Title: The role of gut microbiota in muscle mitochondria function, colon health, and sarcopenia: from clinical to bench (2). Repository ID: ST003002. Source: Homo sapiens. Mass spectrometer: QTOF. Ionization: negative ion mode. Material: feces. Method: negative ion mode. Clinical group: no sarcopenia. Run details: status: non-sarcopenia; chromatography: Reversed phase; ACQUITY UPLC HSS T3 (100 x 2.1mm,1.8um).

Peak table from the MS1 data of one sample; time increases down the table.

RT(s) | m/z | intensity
287 | 623.343 | 9.7e2
287 | 515.225 | 4.7e2
287 | 179.841 | 3.2e2
287 | 253.827 | 3.0e2
288 | 558.252 | 4.5e2
288 | 531.234 | 4.0e2
288 | 301.108 | 8.2e2
288 | 355.142 | 8.2e2
288 | 357.156 | 8.0e2
288 | 291.171 | 5.5e2
288 | 307.166 | 3.9e2
288 | 256.822 | 3.5e2
289 | 384.177 | 6.6e2
289 | 337.164 | 4.9e2
289 | 113.097 | 6.4e2
289 | 481.279 | 3.2e2
289 | 1036.992 | 3.1e2
290 | 568.293 | 1.4e3
290 | 571.249 | 4.0e2
290 | 170.884 | 3.5e2
290 | 267.072 | 7.8e2
290 | 500.239 | 5.9e2
290 | 125.874 | 4.4e2
290 | 317.196 | 4.1e2
290 | 213.113 | 3.8e2
291 | 237.077 | 5.1e2
291 | 115.077 | 5.0e2
291 | 283.098 | 4.8e2
291 | 387.183 | 4.3e2
291 | 411.075 | 3.5e2
291 | 427.100 | 8.8e2
291 | 437.972 | 8.4e2
291 | 477.943 | 4.3e2
291 | 113.989 | 2.9e2
292 | 358.092 | 1.2e3
292 | 473.948 | 1.1e3
292 | 409.259 | 1.1e3
292 | 475.945 | 1.1e3
292 | 123.045 | 3.3e2
292 | 661.284 | 3.3e2
292 | 119.037 | 3.2e2
292 | 453.121 | 2.7e2
292 | 691.154 | 1.0e3
292 | 285.076 | 9.9e2
292 | 439.969 | 5.7e2
292 | 245.564 | 5.6e2
293 | 712.070 | 3.5e2
293 | 445.222 | 1.4e3
293 | 295.154 | 1.0e3
293 | 669.180 | 4.0e2
294 | 413.163 | 5.9e2
294 | 634.207 | 5.4e2
294 | 650.175 | 4.7e2
294 | 265.144 | 4.4e2
294 | 395.115 | 4.3e2
294 | 470.228 | 7.2e2
295 | 267.160 | 6.9e2
295 | 566.277 | 6.3e2
295 | 363.944 | 4.1e2
295 | 463.982 | 3.6e2
295 | 337.120 | 9.2e2
296 | 461.984 | 5.3e2
296 | 139.113 | 5.0e2
296 | 339.118 | 3.8e2
296 | 177.845 | 3.2e2
296 | 127.871 | 3.1e2
296 | 269.139 | 2.8e2
296 | 407.174 | 3.4e2
297 | 389.163 | 1.1e3
297 | 415.888 | 7.1e2
297 | 329.138 | 5.7e2
297 | 253.827 | 2.9e2
297 | 138.020 | 1.1e3
297 | 413.891 | 6.8e2
297 | 289.191 | 4.6e2
297 | 623.342 | 3.0e2
298 | 577.230 | 5.9e2
298 | 191.035 | 5.9e2
298 | 257.166 | 5.8e2
298 | 345.227 | 5.3e2
298 | 465.285 | 5.0e2
298 | 224.826 | 5.0e2
298 | 387.147 | 4.4e2
298 | 401.185 | 3.8e2
298 | 187.134 | 2.7e2
298 | 272.092 | 3.0e2
299 | 327.180 | 5.9e2
299 | 269.175 | 4.9e2
299 | 385.168 | 4.2e2
299 | 223.096 | 3.3e2
299 | 579.246 | 1.2e3
299 | 566.256 | 4.2e2
300 | 343.085 | 1.3e3
300 | 653.271 | 6.3e2
300 | 258.819 | 3.4e2
301 | 417.904 | 4.1e2
301 | 179.841 | 3.4e2
301 | 173.013 | 3.3e2
301 | 458.275 | 3.2e2
301 | 176.837 | 7.7e2
301 | 237.116 | 5.5e2
301 | 289.071 | 5.0e2
301 | 524.284 | 5.0e2
301 | 217.850 | 4.0e2
301 | 174.121 | 2.9e2
302 | 322.614 | 7.5e2
302 | 269.045 | 7.2e2
302 | 521.309 | 5.3e2
302 | 467.301 | 4.7e2
302 | 170.885 | 3.9e2
302 | 194.956 | 3.2e2
302 | 263.128 | 1.2e3
303 | 525.342 | 4.9e2
303 | 273.170 | 4.0e2
303 | 435.272 | 3.2e2
303 | 78.960 | 2.9e2
304 | 644.099 | 1.1e3
304 | 580.204 | 8.9e2
304 | 599.212 | 8.5e2
304 | 579.189 | 8.1e2
304 | 252.572 | 7.6e2
304 | 981.514 | 6.5e2
304 | 315.124 | 4.3e2
304 | 392.181 | 3.2e2
304 | 413.916 | 2.5e2
304 | 537.221 | 5.7e2
304 | 553.187 | 3.5e2
305 | 350.051 | 1.3e3
305 | 447.896 | 7.2e2
305 | 946.414 | 6.9e2
305 | 257.082 | 6.7e2
305 | 449.893 | 6.0e2
305 | 411.920 | 5.2e2
305 | 378.120 | 3.7e2
305 | 151.004 | 3.3e2
305 | 502.120 | 1.4e3
305 | 285.040 | 1.1e3
305 | 591.008 | 5.8e2
305 | 323.031 | 4.4e2
305 | 593.006 | 3.4e2
305 | 580.136 | 2.8e2
306 | 564.111 | 5.0e2
306 | 319.122 | 5.3e2
306 | 301.201 | 4.3e2
306 | 268.953 | 2.7e2
307 | 351.016 | 5.3e2
307 | 492.278 | 1.1e3
307 | 345.097 | 4.9e2
307 | 582.272 | 4.5e2
307 | 385.935 | 3.8e2
308 | 509.237 | 8.3e2
308 | 179.108 | 7.9e2
308 | 223.098 | 7.7e2
308 | 229.144 | 5.6e2
308 | 439.969 | 4.0e2
308 | 179.842 | 3.4e2
308 | 219.796 | 3.0e2
308 | 374.087 | 9.0e2
308 | 304.078 | 8.8e2
308 | 475.945 | 6.7e2
308 | 333.137 | 6.4e2
308 | 401.995 | 5.0e2
308 | 390.057 | 3.9e2
309 | 427.100 | 9.5e2
309 | 437.972 | 6.9e2
309 | 311.092 | 5.8e2
309 | 323.186 | 4.9e2
309 | 563.252 | 9.0e2
309 | 473.948 | 6.6e2
309 | 579.277 | 5.3e2
310 | 628.122 | 1.1e3
310 | 626.125 | 1.1e3
310 | 447.204 | 6.6e2
310 | 590.148 | 6.5e2
310 | 550.261 | 5.7e2
310 | 592.147 | 3.8e2
311 | 415.215 | 6.7e2
312 | 415.177 | 8.4e2
312 | 762.356 | 1.3e3
312 | 491.285 | 1.2e3
312 | 824.346 | 3.3e2
312 | 335.105 | 3.2e2
312 | 119.037 | 3.0e2
312 | 170.885 | 2.7e2
313 | 293.139 | 5.9e2
313 | 631.274 | 4.5e2
313 | 119.947 | 4.4e2
313 | 249.978 | 3.6e2
313 | 493.299 | 3.5e2
313 | 162.808 | 3.3e2
313 | 245.895 | 2.8e2
313 | 201.802 | 9.2e2
313 | 220.846 | 5.2e2
313 | 127.871 | 2.9e2
314 | 509.193 | 1.3e3
314 | 367.211 | 4.7e2
314 | 362.124 | 4.6e2
314 | 78.959 | 3.1e2
314 | 540.244 | 1.2e3
314 | 513.224 | 8.2e2
314 | 333.206 | 6.2e2
315 | 575.214 | 4.6e2
315 | 571.183 | 4.0e2
315 | 515.224 | 3.2e2
315 | 365.195 | 3.9e2
316 | 463.269 | 7.7e2
316 | 217.850 | 4.7e2
316 | 215.129 | 2.8e2
316 | 407.279 | 5.5e2
316 | 127.113 | 5.2e2
316 | 170.885 | 3.3e2
317 | 168.030 | 7.2e2
317 | 315.159 | 7.0e2
317 | 351.137 | 4.2e2
317 | 363.941 | 2.7e2
317 | 378.155 | 6.9e2
317 | 348.913 | 3.9e2
317 | 103.977 | 3.3e2
318 | 125.874 | 5.7e2
318 | 116.051 | 4.9e2
318 | 243.160 | 4.0e2
318 | 981.016 | 3.8e2
318 | 233.057 | 3.7e2
318 | 285.065 | 6.4e2
318 | 117.020 | 5.2e2
318 | 212.054 | 3.2e2
319 | 209.080 | 9.0e2
319 | 197.079 | 8.9e2
319 | 177.845 | 4.2e2
319 | 373.186 | 3.9e2
319 | 211.947 | 4.2e2
319 | 429.195 | 4.1e2
320 | 299.128 | 5.3e2
320 | 421.258 | 4.3e2
320 | 309.901 | 1.1e3
320 | 311.899 | 1.0e3
320 | 285.979 | 3.4e2
320 | 153.868 | 3.3e2
320 | 369.912 | 3.0e2
321 | 397.096 | 1.1e3
321 | 400.071 | 8.3e2
321 | 105.071 | 6.7e2
321 | 487.142 | 4.6e2
321 | 291.936 | 4.0e2
321 | 313.896 | 3.5e2
321 | 501.247 | 1.2e3
321 | 959.534 | 9.3e2
321 | 564.239 | 6.7e2
321 | 580.206 | 6.6e2
321 | 269.010 | 6.6e2
321 | 599.212 | 5.9e2
321 | 209.016 | 5.3e2
321 | 312.999 | 4.9e2
321 | 537.221 | 3.9e2
322 | 307.050 | 1.3e3
322 | 225.112 | 1.2e3
322 | 181.123 | 1.1e3
322 | 271.061 | 5.1e2
322 | 283.005 | 5.0e2
322 | 119.037 | 3.2e2
322 | 315.160 | 8.2e2
322 | 378.155 | 7.2e2
322 | 378.074 | 4.2e2
323 | 445.189 | 9.7e2
323 | 274.080 | 6.2e2
323 | 653.270 | 5.1e2
323 | 213.113 | 2.6e2
324 | 528.280 | 1.2e3
324 | 297.983 | 5.1e2
324 | 501.260 | 1.1e3
324 | 253.826 | 3.2e2
325 | 158.847 | 4.1e2
325 | 343.212 | 4.0e2
325 | 475.232 | 4.6e2
326 | 201.834 | 8.9e2
326 | 203.832 | 6.9e2
326 | 165.056 | 3.2e2
326 | 363.941 | 2.7e2
326 | 78.960 | 2.5e2
327 | 223.840 | 8.4e2
327 | 321.170 | 3.9e2
327 | 211.000 | 2.8e2
328 | 336.072 | 7.8e2
328 | 271.060 | 7.6e2
328 | 435.914 | 6.7e2
328 | 251.128 | 1.1e3
328 | 433.917 | 4.9e2
328 | 268.954 | 3.7e2
328 | 397.940 | 3.6e2
328 | 981.015 | 2.9e2
330 | 315.160 | 1.0e3
330 | 407.173 | 7.5e2
330 | 378.155 | 6.0e2
330 | 181.123 | 5.3e2
330 | 351.136 | 4.1e2
330 | 285.113 | 6.8e2
330 | 256.822 | 4.3e2
330 | 364.939 | 2.9e2
331 | 345.227 | 5.1e2
331 | 153.128 | 3.9e2
331 | 384.176 | 3.3e2
331 | 259.155 | 3.2e2
331 | 341.163 | 6.2e2
331 | 387.201 | 5.9e2
331 | 319.165 | 3.9e2
331 | 367.211 | 3.6e2
331 | 253.108 | 3.6e2
332 | 321.181 | 7.8e2
332 | 225.112 | 7.6e2
332 | 259.181 | 5.7e2
332 | 357.157 | 5.1e2
332 | 224.826 | 4.2e2
332 | 218.006 | 2.3e2
332 | 261.170 | 4.5e2
332 | 211.000 | 3.4e2
333 | 293.612 | 4.4e2
333 | 981.015 | 3.3e2
333 | 166.866 | 4.4e2
334 | 222.831 | 6.2e2
334 | 177.845 | 4.6e2
334 | 385.169 | 1.2e3
334 | 194.956 | 4.3e2
334 | 611.343 | 3.7e2
335 | 255.160 | 2.9e2
335 | 115.077 | 2.7e2
335 | 279.159 | 5.6e2
335 | 179.841 | 4.5e2
335 | 258.819 | 4.2e2
336 | 536.211 | 4.3e2
336 | 253.827 | 3.4e2
336 | 222.842 | 2.9e2
337 | 110.984 | 2.9e2
338 | 313.144 | 5.1e2
338 | 376.139 | 8.7e2
338 | 172.994 | 8.3e2
338 | 471.201 | 6.2e2
338 | 173.013 | 3.4e2
338 | 198.808 | 2.4e2
339 | 430.226 | 8.2e2
339 | 534.197 | 4.1e2
339 | 569.198 | 3.9e2
339 | 616.047 | 1.1e3
339 | 553.174 | 7.7e2
339 | 413.199 | 3.1e2
340 | 455.206 | 1.1e3
340 | 433.898 | 7.4e2
340 | 466.264 | 5.1e2
340 | 620.044 | 3.6e2
340 | 119.051 | 3.5e2
340 | 435.896 | 3.3e2
340 | 151.004 | 5.0e2
341 | 431.901 | 8.7e2
341 | 127.113 | 9.6e2
341 | 216.880 | 3.6e2
341 | 392.182 | 3.3e2
341 | 110.984 | 2.5e2
342 | 440.275 | 5.3e2
342 | 413.256 | 5.6e2
342 | 258.818 | 3.5e2
342 | 520.909 | 2.9e2
343 | 193.816 | 4.8e2
343 | 158.847 | 3.4e2
343 | 269.175 | 9.6e2
343 | 254.949 | 2.5e2
344 | 241.087 | 1.3e3
344 | 241.144 | 4.5e2
344 | 160.110 | 5.6e2
344 | 431.171 | 4.3e2
345 | 364.940 | 8.9e2
345 | 366.937 | 8.4e2
345 | 116.050 | 5.7e2
345 | 218.080 | 4.9e2
345 | 409.220 | 1.3e3
345 | 129.092 | 1.0e3
345 | 443.257 | 5.1e2
345 | 183.139 | 4.7e2
345 | 174.089 | 4.4e2
345 | 220.094 | 3.8e2
346 | 283.118 | 7.8e2
346 | 222.831 | 4.3e2
346 | 224.827 | 4.0e2
346 | 153.868 | 3.3e2
346 | 172.883 | 2.5e2
347 | 445.189 | 8.7e2
347 | 377.199 | 4.6e2
347 | 157.087 | 2.9e2
347 | 114.934 | 2.6e2
347 | 443.174 | 3.9e2
347 | 138.019 | 3.1e2
348 | 217.850 | 4.6e2
349 | 173.013 | 3.4e2
349 | 119.037 | 2.5e2
350 | 423.974 | 8.8e2
351 | 461.947 | 6.7e2
351 | 395.079 | 6.4e2
351 | 253.123 | 6.2e2
351 | 319.095 | 5.1e2
351 | 485.220 | 4.3e2
351 | 107.051 | 3.7e2
351 | 599.190 | 7.8e2
